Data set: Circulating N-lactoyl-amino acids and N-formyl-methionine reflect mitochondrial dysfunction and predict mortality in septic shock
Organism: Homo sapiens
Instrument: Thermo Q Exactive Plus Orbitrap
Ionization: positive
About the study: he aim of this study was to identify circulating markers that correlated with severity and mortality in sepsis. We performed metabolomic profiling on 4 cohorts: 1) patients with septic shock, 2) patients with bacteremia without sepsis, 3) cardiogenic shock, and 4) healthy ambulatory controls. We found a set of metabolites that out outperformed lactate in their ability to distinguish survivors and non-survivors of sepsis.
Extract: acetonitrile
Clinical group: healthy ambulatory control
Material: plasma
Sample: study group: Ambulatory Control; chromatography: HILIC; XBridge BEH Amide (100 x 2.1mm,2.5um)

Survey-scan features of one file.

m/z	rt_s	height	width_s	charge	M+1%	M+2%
497.373	103	3.4e5	5	-	-	-
302.214	103	3.2e5	5	-	-	-
391.284	103	2.2e5	39	-	-	-
366.263	103	2.0e5	5	-	-	-
558.294	103	1.7e5	6	-	-	-
271.242	103	1.7e5	7	-	-	-
479.332	103	1.6e5	5	-	-	-
130.083	103	1.3e5	6	-	-	-
166.062	103	1.2e5	12	-	-	-
124.333	103	1.0e5	6	-	-	-
71.071	103	9.1e4	5	-	-	-
788.671	103	7.3e4	16	-	-	-
114.055	103	4.2e4	27	-	-	-
482.360	104	9.1e5	7	1	31	-
416.316	104	4.4e5	6	1	24	-
534.294	104	4.3e5	7	-	-	-
504.310	104	3.8e5	7	1	37	-
989.656	104	1.9e5	6	1	88	-
205.086	104	6.4e4	92	-	-	-
124.039	104	5.0e4	8	-	-	-
206.067	104	5.0e4	9	-	-	-
500.276	107	3.5e5	7	-	-	-
330.263	107	1.7e5	6	-	-	-
973.625	107	9.2e4	5	-	-	-
175.086	108	6.8e5	31	1	11	-
88.076	108	4.1e5	6	-	-	-
848.769	108	1.7e5	25	1	62	-
184.060	108	1.7e5	6	-	-	-
87.174	108	1.0e5	7	-	-	-
132.102	108	9.1e4	15	-	-	-
799.668	108	8.8e4	20	1	66	-
141.102	108	8.8e4	11	-	-	-
154.086	108	7.3e4	12	-	-	-
414.321	108	7.2e4	8	-	-	-
112.076	108	4.8e4	23	-	-	-
805.554	108	4.7e4	8	-	-	-
387.253	108	4.1e4	7	-	-	-
179.064	108	3.8e4	13	-	-	-
195.113	109	3.5e5	8	-	-	-
874.784	109	2.6e5	24	-	-	-
192.105	109	2.3e5	8	-	-	-
476.276	109	1.7e5	7	-	-	-
428.374	109	1.6e5	7	-	-	-
128.107	109	1.6e5	14	-	-	-
158.060	109	1.1e5	40	-	-	-
872.769	109	1.0e5	20	-	-	-
845.656	109	6.4e4	27	-	-	-
898.783	109	5.8e4	17	-	-	-
179.093	109	5.0e4	6	-	-	-
117.102	109	4.1e4	7	-	-	-
743.577	109	3.9e4	12	-	-	-
481.125	109	3.9e4	13	-	-	-
218.092	110	6.2e5	13	1	13	-
102.091	110	4.3e5	30	-	-	-
144.102	110	4.1e5	9	-	-	-
424.342	110	4.1e5	7	-	-	-
689.558	110	2.9e5	7	-	-	-
452.277	110	2.5e5	8	1	20	-
211.096	110	2.4e5	8	-	-	-
336.063	110	2.4e5	10	1	19	-
904.589	110	1.7e5	7	1	62	-
500.304	110	1.5e5	7	1	30	-
673.527	110	1.4e5	7	1	41	-
78.173	110	1.3e5	7	-	-	-
540.365	110	1.1e5	8	-	-	-
175.034	110	1.0e5	8	-	-	-
482.294	110	8.8e4	6	-	-	-
97.040	110	8.8e4	91	-	-	-
402.358	110	7.6e4	7	-	-	-
815.691	110	7.2e4	9	-	-	-
109.101	110	6.9e4	37	-	-	-
628.537	110	6.8e4	6	-	-	-
77.949	110	5.8e4	5	-	-	-
204.105	110	5.7e4	12	-	-	-
725.556	110	4.9e4	17	-	-	-
901.802	110	4.5e4	7	-	-	-
146.980	110	4.4e4	19	-	-	-
170.071	110	4.3e4	13	-	-	-
783.633	110	4.1e4	10	-	-	-
917.824	110	3.9e4	12	-	-	-
344.152	111	3.5e5	10	1	15	-
398.326	111	2.5e5	8	1	35	-
396.311	111	1.0e5	6	-	-	-
101.073	111	1.0e5	8	-	-	-
169.097	111	1.0e5	11	-	-	-
102.055	111	8.5e4	12	-	-	-
603.534	111	8.5e4	7	-	-	-
846.753	111	7.3e4	19	-	-	-
168.065	111	7.0e4	19	-	-	-
479.092	111	6.8e4	21	-	-	-
135.117	111	5.9e4	10	-	-	-
173.081	111	4.5e4	10	-	-	-
243.134	111	4.4e4	14	-	-	-
329.005	111	4.1e4	24	-	-	-
86.060	112	3.9e5	11	-	-	-
145.076	112	1.8e5	14	-	-	-
121.064	112	1.2e5	15	-	-	-
192.159	112	9.0e4	11	-	-	-
330.246	112	8.7e4	12	-	-	-
182.081	112	8.0e4	10	-	-	-
300.142	112	7.4e4	10	-	-	-
852.559	112	6.5e4	6	-	-	-
804.551	112	5.2e4	18	-	-	-
822.753	112	5.1e4	26	-	-	-
115.087	112	4.7e4	7	-	-	-
900.798	112	4.7e4	23	-	-	-
214.089	112	4.0e4	38	-	-	-
81.070	112	3.9e4	29	-	-	-
495.105	114	7.2e5	21	1	27	38
372.311	114	3.4e5	10	1	19	-
512.131	114	2.6e5	11	1	27	31
187.144	114	1.7e5	12	-	-	-
876.799	114	1.6e5	36	-	-	-
875.787	114	1.4e5	23	-	-	-
358.295	114	1.3e5	19	-	-	-
115.050	114	1.1e5	12	-	-	-
320.076	114	1.0e5	11	-	-	-
517.087	114	9.2e4	8	-	-	-
478.097	114	6.1e4	18	-	-	-
149.071	114	6.0e4	23	-	-	-
182.069	114	5.9e4	11	-	-	-
915.810	114	5.3e4	25	1	66	-
172.097	114	5.1e4	20	-	-	-
332.261	114	4.9e4	5	-	-	-
233.036	114	4.8e4	18	-	-	-
820.736	114	4.7e4	11	-	-	-
324.170	114	4.4e4	12	-	-	-
796.524	114	4.4e4	13	-	-	-
141.066	114	3.9e4	11	-	-	-
110.071	114	3.6e4	20	-	-	-
88.076	115	4.1e5	18	-	-	-
213.098	115	2.2e5	12	-	-	-
572.370	115	1.2e5	26	-	-	-
279.209	115	9.9e4	17	-	-	-
416.264	115	6.7e4	24	-	-	-
135.080	115	6.6e4	33	-	-	-
251.051	115	5.7e4	21	-	-	-
199.144	115	5.6e4	10	-	-	-
155.106	115	5.5e4	18	-	-	-
889.796	115	4.9e4	19	-	-	-
196.097	115	4.9e4	10	-	-	-
147.055	115	4.2e4	43	-	-	-
328.230	115	4.2e4	6	-	-	-
227.139	115	4.1e4	23	-	-	-
118.068	115	3.9e4	26	-	-	-
208.133	115	3.8e4	12	-	-	-
368.279	116	4.9e5	24	-	-	-
480.344	116	3.5e5	25	-	-	-
178.089	116	2.2e5	12	-	-	-
260.201	117	4.4e5	15	1	23	-
570.356	117	2.5e5	26	-	-	-
226.180	117	1.4e5	21	-	-	-
877.804	117	1.1e5	27	-	-	-
87.398	117	9.6e4	10	-	-	-
582.245	117	7.1e4	27	-	-	-
374.972	117	4.9e4	12	-	-	-
188.128	117	4.7e4	10	-	-	-
183.113	117	4.3e4	17	-	-	-
432.280	117	4.2e4	13	-	-	-
72.081	118	2.4e5	34	-	-	-
548.369	118	1.7e5	21	-	-	-
566.321	118	1.6e5	29	1	29	-
410.326	118	1.4e5	21	-	-	-
173.071	118	1.2e5	26	-	-	-
300.200	118	7.0e4	18	-	-	-
278.232	118	6.2e4	10	-	-	-
215.143	118	5.6e4	10	-	-	-
851.786	118	5.1e4	13	-	-	-
832.582	118	4.2e4	15	-	-	-
154.050	118	4.1e4	7	-	-	-
604.408	118	4.1e4	13	-	-	-
346.285	118	3.9e4	19	-	-	-
313.154	118	3.9e4	11	-	-	-
142.086	120	2.1e5	11	-	-	-
244.191	120	1.2e5	20	-	-	-
337.142	120	7.7e4	36	-	-	-
238.063	120	4.9e4	18	-	-	-
169.035	120	4.3e4	7	-	-	-
547.358	121	8.5e5	29	-	-	-
302.215	121	2.6e5	24	1	31	-
298.097	121	1.4e5	14	-	-	-
239.149	121	1.3e5	12	-	-	-
161.018	121	8.1e4	13	-	-	-
562.327	121	7.7e4	26	-	-	-
344.228	121	6.5e4	11	-	-	-
185.123	121	6.5e4	10	-	-	-
388.254	121	6.3e4	13	-	-	-
392.288	121	5.7e4	24	-	-	-
185.118	121	4.6e4	6	-	-	-
272.132	121	4.6e4	15	-	-	-
195.123	122	2.6e5	12	-	-	-
560.311	122	7.8e4	32	-	-	-
549.374	122	6.7e4	24	-	-	-
414.336	122	5.9e4	26	-	-	-
905.593	122	5.9e4	7	-	-	-
304.230	122	4.9e4	24	-	-	-
232.154	122	4.3e4	10	-	-	-
148.039	122	3.9e4	25	-	-	-
165.066	123	1.1e5	11	-	-	-
98.060	123	7.6e4	49	-	-	-
